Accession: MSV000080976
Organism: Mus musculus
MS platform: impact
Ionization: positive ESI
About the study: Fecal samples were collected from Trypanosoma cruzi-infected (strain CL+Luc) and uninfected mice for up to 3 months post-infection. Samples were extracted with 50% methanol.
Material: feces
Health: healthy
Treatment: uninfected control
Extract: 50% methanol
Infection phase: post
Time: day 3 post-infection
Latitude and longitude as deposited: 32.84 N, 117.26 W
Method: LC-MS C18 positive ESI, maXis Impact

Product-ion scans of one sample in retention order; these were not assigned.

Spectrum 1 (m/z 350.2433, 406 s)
mz: 81.076 95.092 97.072 98.980 109.106 123.049 123.122 136.047 137.096 149.111 168.103 177.106 184.114 185.055 186.113 193.120 202.125 229.077 245.106 247.089 259.092 261.105 269.116 275.120 302.225 316.223 317.177 325.225 325.727 331.309 332.232 335.193 337.206 341.237 350.243
Int.: 18 33 15 21 27 82 16 14 16 41 19 51 38 14 16 66 62 16 15 22 14 18 16 16 19 16 16 31 20 26 61 100 16 20 27

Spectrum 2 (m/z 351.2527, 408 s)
mz: 95.089 97.105 98.981 105.076 109.104 116.991 123.048 135.000 135.123 145.107 149.112 149.136 151.080 154.055 159.002 172.978 189.170 190.990 201.169 202.127 209.001 215.185 231.093 232.999 243.090 251.010 274.098 302.224 311.224 331.311 335.160 335.191 336.197 337.205 349.237 351.253
Int.: 10 8 46 7 9 25 33 12 13 7 9 6 6 6 11 13 10 45 7 7 37 6 10 25 9 8 7 6 6 9 6 13 8 18 37 100

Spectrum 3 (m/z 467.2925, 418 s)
mz: 95.094 119.092 137.102 159.121 165.097 239.138 292.304 320.207 389.211 431.291 438.284 465.298 467.293
Int.: 5 3 3 4 4 4 14 5 6 4 8 15 100

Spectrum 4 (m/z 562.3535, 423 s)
mz: 103.080 117.096 131.075 133.091 135.123 147.119 173.083 187.037 187.145 201.099 201.134 205.164 230.120 241.201 252.158 255.154 259.131 327.184 328.185 353.255 367.342 371.259 385.345 429.284 487.273 497.331 509.314 526.343 526.846 527.344 527.850 559.347 562.352
Int.: 3 2 12 1 1 2 1 1 1 2 1 1 2 2 2 1 1 1 1 1 2 1 1 1 1 1 1 25 17 6 3 1 100

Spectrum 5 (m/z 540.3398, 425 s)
mz: 89.066 103.043 103.080 117.094 131.075 133.092 175.140 201.102 230.123 252.148 255.153 259.148 303.146 361.183 371.240 415.256 419.237 477.270 497.363 504.329 504.832 505.329 511.339 511.842 540.339
Int.: 1 1 1 3 4 1 1 1 1 1 1 1 1 1 1 1 1 1 1 9 6 3 2 1 100

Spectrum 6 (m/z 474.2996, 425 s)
mz: 81.075 95.091 109.105 123.121 131.075 133.105 135.121 139.026 147.125 149.102 151.078 152.031 165.095 173.089 174.098 175.158 177.095 181.087 185.139 191.112 201.012 201.098 203.110 205.126 229.121 230.124 231.140 259.142 281.148 438.291 438.793 439.294 451.269 474.300
Int.: 3 3 3 4 9 3 5 7 3 4 3 3 38 4 3 3 3 4 3 3 3 7 5 5 3 5 4 3 3 30 25 7 3 100

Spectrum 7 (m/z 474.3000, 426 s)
mz: 95.094 107.090 109.106 131.075 133.105 135.121 139.027 149.137 151.076 161.136 163.151 165.095 166.099 174.093 181.086 189.091 194.113 201.098 203.111 205.125 219.143 223.130 230.120 231.139 245.155 249.104 259.145 281.142 427.210 438.289 438.794 439.290 439.797 474.299
Int.: 3 3 6 5 2 2 2 2 3 2 3 21 4 4 3 2 4 7 3 3 2 2 4 5 3 3 3 2 2 34 14 5 3 100

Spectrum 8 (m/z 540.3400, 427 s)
mz: 81.038 103.045 115.079 117.094 131.075 133.090 147.068 147.115 175.137 230.124 245.104 314.208 331.214 361.182 371.238 389.253 419.225 477.268 497.364 498.365 504.326 504.829 505.331 511.339 511.841 519.311 535.305 540.339
Int.: 1 1 1 3 1 1 1 1 2 1 1 1 1 1 1 1 2 2 2 1 3 2 1 3 1 1 2 100

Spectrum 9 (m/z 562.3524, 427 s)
mz: 81.038 103.044 109.105 117.097 131.074 157.129 175.139 191.110 259.142 331.209 347.174 405.212 463.248 521.297 526.345 526.800 526.837 527.357 533.357 533.850 534.361 559.313 559.404 560.358 562.352
Int.: 1 2 1 2 2 1 2 1 2 1 2 1 1 1 6 1 2 1 4 1 1 2 1 1 100

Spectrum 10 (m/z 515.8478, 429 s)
mz: 87.050 103.044 115.080 117.097 131.073 135.121 175.137 194.111 245.127 299.156 317.162 375.200 415.231 433.245 482.317 482.815 489.327 491.285 495.314 513.328 514.260 514.327
Int.: 41 43 22 34 28 21 80 26 21 21 37 34 19 71 68 28 46 34 21 78 100 25

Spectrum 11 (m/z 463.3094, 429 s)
mz: 107.092 123.086 131.073 135.123 151.080 152.083 159.088 159.118 161.140 165.096 177.093 191.111 205.128 315.234 389.251 460.333 461.262
Int.: 4 4 12 5 100 8 3 3 3 9 5 11 9 4 3 14 6

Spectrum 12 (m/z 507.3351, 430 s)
mz: 84.965 103.043 104.114 131.074 135.120 163.155 184.077 375.204 433.236 441.321 459.326 469.313 475.304 477.326 487.315 491.285 503.793 504.309 504.361 504.798 505.320
Int.: 7 14 8 6 7 5 6 10 7 7 8 6 6 12 20 11 5 9 13 8 100

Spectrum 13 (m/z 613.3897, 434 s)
mz: 95.091 103.081 117.097 131.075 147.120 181.086 187.155 189.114 199.025 201.099 230.122 277.217 375.232 403.235 441.344 443.261 577.377 577.879 578.383 578.875 579.389 610.377 611.360 611.394 613.388
Int.: 1 3 2 15 1 1 1 1 1 2 2 1 1 1 2 1 27 12 6 2 1 1 1 1 100

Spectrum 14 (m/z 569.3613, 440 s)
mz: 81.037 87.050 103.043 117.097 131.077 142.942 147.072 157.125 165.096 175.138 233.179 303.143 313.196 361.191 389.251 419.232 447.286 477.271 533.351 533.851 534.357 535.297 540.354 540.866 541.867 569.361
Int.: 1 1 2 2 1 1 1 1 4 2 1 1 1 2 1 2 1 1 2 1 1 1 2 1 1 100

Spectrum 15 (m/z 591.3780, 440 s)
mz: 103.044 117.095 131.076 148.010 151.080 152.082 157.101 165.097 175.079 175.139 176.082 191.110 217.091 230.119 233.180 289.127 313.201 347.166 389.251 405.214 455.330 463.252 464.260 480.367 481.365 487.319 521.291 523.202 555.366 555.872 556.373 562.375 562.876 579.340 589.409 591.375
Int.: 1 3 1 1 9 1 1 1 2 3 1 2 2 1 1 1 2 2 1 2 1 2 1 2 1 1 1 1 3 2 1 2 2 2 1 100

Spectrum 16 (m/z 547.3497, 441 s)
mz: 87.050 99.088 103.045 103.081 117.096 131.075 175.136 184.076 233.179 236.078 313.203 317.156 371.247 375.203 389.252 429.271 433.241 434.237 487.286 488.289 505.330 511.336 511.837 512.341 518.344 518.847 523.328 545.307 545.339 545.375 547.349
Int.: 1 2 1 1 4 2 3 1 1 2 1 1 1 1 1 1 1 1 2 1 1 3 1 1 2 2 2 1 1 1 100

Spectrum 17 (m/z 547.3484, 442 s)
mz: 87.052 103.043 104.114 108.091 115.079 117.096 135.119 175.136 184.077 233.180 236.077 259.119 313.202 317.158 371.249 375.200 433.237 487.285 491.281 492.283 505.328 511.344 511.847 518.346 518.845 519.349 523.330 541.344 544.322 545.360 547.348
Int.: 1 2 1 1 1 2 1 2 3 1 1 1 1 1 1 2 2 3 1 1 2 2 1 3 2 1 1 1 1 1 100

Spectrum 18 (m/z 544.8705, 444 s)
mz: 103.042 104.113 117.095 131.077 175.136 184.078 245.130 313.199 317.159 375.196 382.338 433.242 487.286 488.280 491.285 505.325 506.330 511.337 511.837 518.346 518.846 519.333 523.333 524.336 524.395 543.299 543.357
Int.: 45 59 91 44 74 48 30 34 39 56 40 32 70 29 45 63 26 42 40 100 52 27 65 30 47 29 32

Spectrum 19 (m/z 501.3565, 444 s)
mz: 109.105 122.033 164.044 165.098 173.136 307.159 337.272 467.312 467.817 468.317 498.331 499.325 499.375 501.358
Int.: 1 2 1 2 1 2 2 10 5 1 2 7 8 100

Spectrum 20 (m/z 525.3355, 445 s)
mz: 81.039 86.102 95.090 104.111 117.098 125.005 133.106 175.135 184.078 185.082 258.109 331.175 341.310 353.311 389.250 447.262 455.339 489.345 489.822 496.333 496.833 506.353 523.325 525.336
Int.: 2 3 2 10 3 3 2 2 51 3 1 2 4 2 2 2 2 2 1 7 4 2 2 100

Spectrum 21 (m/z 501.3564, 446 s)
mz: 87.051 131.075 165.093 175.139 467.313 467.814 498.363 499.283 499.332 499.374 501.357
Int.: 1 1 1 2 7 5 2 1 5 5 100

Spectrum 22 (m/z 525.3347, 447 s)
mz: 86.099 104.112 117.094 125.006 131.075 155.014 175.138 184.077 185.080 331.181 331.214 341.306 353.305 389.216 447.254 489.322 496.333 496.841 505.302 506.362 525.335
Int.: 2 8 2 2 1 2 2 38 2 2 2 4 2 2 2 2 5 3 2 2 100

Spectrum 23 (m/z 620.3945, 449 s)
mz: 103.081 117.096 119.093 131.075 132.077 165.096 175.135 189.116 230.123 313.197 335.178 353.201 371.217 443.347 540.002 584.385 584.889 585.388 585.885 586.398 617.397 618.394 618.427 620.394
Int.: 1 2 1 10 1 3 3 2 1 1 1 1 1 1 1 17 12 7 1 2 2 1 1 100

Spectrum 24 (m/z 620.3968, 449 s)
mz: 103.044 103.081 108.091 115.081 117.096 131.074 147.070 148.010 157.129 165.094 175.138 189.115 230.118 289.125 353.202 371.212 429.269 520.272 540.002 558.028 584.386 584.888 585.390 585.885 591.398 617.412 618.412 620.396
Int.: 1 1 1 1 2 8 1 1 1 4 2 1 1 1 1 3 1 1 1 1 9 9 2 2 2 2 1 100

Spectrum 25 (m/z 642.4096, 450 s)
mz: 103.044 103.080 117.097 131.075 158.076 165.095 166.096 175.138 199.026 230.120 233.178 333.153 341.132 391.196 429.275 429.380 430.372 465.376 469.367 470.368 545.362 606.401 606.898 607.408 607.904 613.404 613.909 627.390 640.420 642.410
Int.: 2 1 5 4 1 24 3 4 2 1 2 2 2 1 1 1 1 2 33 6 1 7 3 1 1 2 2 1 1 100

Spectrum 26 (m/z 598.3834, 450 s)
mz: 99.086 103.080 115.082 117.097 118.098 123.123 131.074 133.109 155.040 161.136 175.137 233.177 337.257 403.358 457.329 462.265 505.347 561.356 562.300 562.372 562.875 563.373 569.373 569.872 593.351 595.351 598.382
Int.: 1 1 1 2 1 1 4 1 1 1 1 2 1 2 2 1 1 1 1 12 9 4 1 1 1 1 100

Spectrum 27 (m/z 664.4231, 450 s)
mz: 99.085 103.082 117.095 131.072 175.139 186.129 233.180 293.226 371.244 377.181 389.250 551.305 581.354 609.346 628.416 635.419 635.923 661.433 661.467 662.396 662.477 664.422
Int.: 1 1 6 1 2 1 2 1 1 2 2 2 1 2 2 2 2 1 1 1 2 100

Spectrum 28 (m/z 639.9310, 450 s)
mz: 103.044 117.096 131.076 157.129 165.095 166.099 175.138 176.139 233.180 275.115 277.219 313.203 331.212 333.154 391.194 429.376 449.232 469.363 501.307 507.270 606.396 606.895 607.405 613.404 613.904 636.427 636.921 638.376
Int.: 6 42 20 7 100 14 30 6 16 7 9 6 6 11 8 15 9 34 8 6 31 10 7 15 6 30 12 9

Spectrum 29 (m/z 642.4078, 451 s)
mz: 99.086 103.044 117.094 131.074 133.092 165.095 175.135 186.126 199.025 233.179 313.200 331.215 333.156 391.193 449.229 465.375 469.366 470.371 507.285 606.397 607.404 613.404 613.909 623.362 642.408
Int.: 1 2 3 1 1 10 3 1 1 3 1 1 2 2 1 2 11 4 1 2 1 2 2 1 100

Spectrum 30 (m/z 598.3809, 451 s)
mz: 99.086 103.045 108.091 115.081 117.095 131.076 157.111 157.127 175.137 233.179 255.163 303.141 313.203 361.181 371.239 389.253 419.234 429.281 447.297 457.334 458.330 477.271 562.371 562.876 563.378 569.374 569.880 570.394 593.353 598.382
Int.: 1 1 1 1 3 3 1 1 3 1 1 1 1 1 1 1 1 1 1 1 1 1 3 2 2 1 1 1 1 100

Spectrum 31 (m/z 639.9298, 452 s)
mz: 81.038 103.044 115.080 117.096 131.074 133.090 157.129 165.095 166.101 175.139 176.139 186.130 333.151 334.138 389.256 391.193 429.375 449.243 465.373 469.367 507.279 565.316 606.402 606.908 613.408 613.911 614.414 623.366 636.424 636.928
Int.: 16 20 22 80 43 13 21 100 18 55 16 16 15 13 16 16 14 20 24 37 22 17 27 15 40 14 16 35 73 53

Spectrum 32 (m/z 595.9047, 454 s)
mz: 99.087 103.044 115.078 117.096 131.074 147.071 157.111 157.127 175.060 175.138 193.066 233.178 255.159 303.145 313.201 361.184 389.257 403.362 419.229 429.286 447.297 477.272 525.340 535.308 562.372 562.870 569.385 569.881 592.395 593.348 594.351
Int.: 47 57 22 100 27 42 31 29 20 96 22 32 35 32 38 51 44 22 58 18 19 49 26 48 29 26 80 38 19 51 35

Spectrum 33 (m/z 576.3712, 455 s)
mz: 87.050 99.086 103.044 108.093 117.096 131.076 157.109 157.127 175.138 216.105 235.208 253.218 276.069 313.201 317.163 331.215 371.244 375.202 376.210 389.256 433.242 487.329 491.285 540.361 540.854 547.367 547.869 548.368 549.325 550.327 573.369 574.341 576.369
Int.: 1 1 1 1 3 1 1 1 3 1 1 1 1 1 1 1 1 2 1 1 2 1 1 1 1 2 2 1 1 1 1 1 100

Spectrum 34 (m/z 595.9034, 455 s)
mz: 87.050 103.044 115.082 117.096 131.076 157.108 157.124 175.138 197.117 233.181 311.215 313.199 331.205 361.182 389.252 419.230 462.273 477.266 503.320 535.307 562.375 563.377 569.379 569.880 592.391 592.899 593.346 594.352
Int.: 12 28 18 100 21 20 21 53 15 30 19 30 16 24 20 29 14 29 13 20 19 12 43 27 15 12 38 12

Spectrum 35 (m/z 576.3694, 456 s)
mz: 87.048 103.045 117.095 157.108 157.128 175.140 214.088 217.201 233.175 255.163 276.069 313.199 317.160 371.243 375.198 389.250 433.241 447.294 491.282 540.357 540.868 547.369 547.869 548.364 549.330 574.367 576.368
Int.: 1 3 2 1 1 2 1 1 1 1 2 1 2 1 2 1 2 1 2 1 1 4 2 1 2 1 100

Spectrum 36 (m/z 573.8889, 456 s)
mz: 87.051 95.091 103.044 115.081 117.096 131.076 133.092 161.086 175.140 217.201 233.176 253.219 255.154 276.072 313.200 317.161 375.201 433.240 445.277 491.289 505.331 540.865 547.359 547.864 548.370 549.321 572.334
Int.: 18 19 53 34 100 18 22 40 36 23 39 21 23 51 23 30 38 61 17 62 19 37 53 37 19 40 23

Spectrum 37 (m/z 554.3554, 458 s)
mz: 59.055 87.047 117.060 117.098 157.125 175.135 331.176 389.219 447.260 505.314 518.344 525.351 525.853 526.364 554.355
Int.: 1 1 1 4 3 3 1 2 2 1 3 6 3 2 100

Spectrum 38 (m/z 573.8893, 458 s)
mz: 89.066 103.044 117.097 133.091 149.144 175.137 177.117 213.129 372.238 375.199 433.242 491.286 540.347 547.366 547.863 549.321 570.384 570.877
Int.: 40 81 100 75 34 64 47 33 36 47 42 62 34 89 61 51 31 31

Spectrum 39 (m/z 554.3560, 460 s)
mz: 99.086 117.059 117.098 131.076 133.088 135.123 175.136 233.176 331.175 331.209 371.217 389.214 447.258 505.299 525.354 525.853 526.355 551.326 554.356
Int.: 2 2 2 2 1 1 3 1 2 1 1 4 2 2 4 3 1 1 100

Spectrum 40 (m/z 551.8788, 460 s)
mz: 117.058 117.096 131.075 157.106 165.094 175.138 331.176 331.209 389.217 447.256 525.353 525.846
Int.: 21 38 24 26 24 51 40 24 36 31 100 51
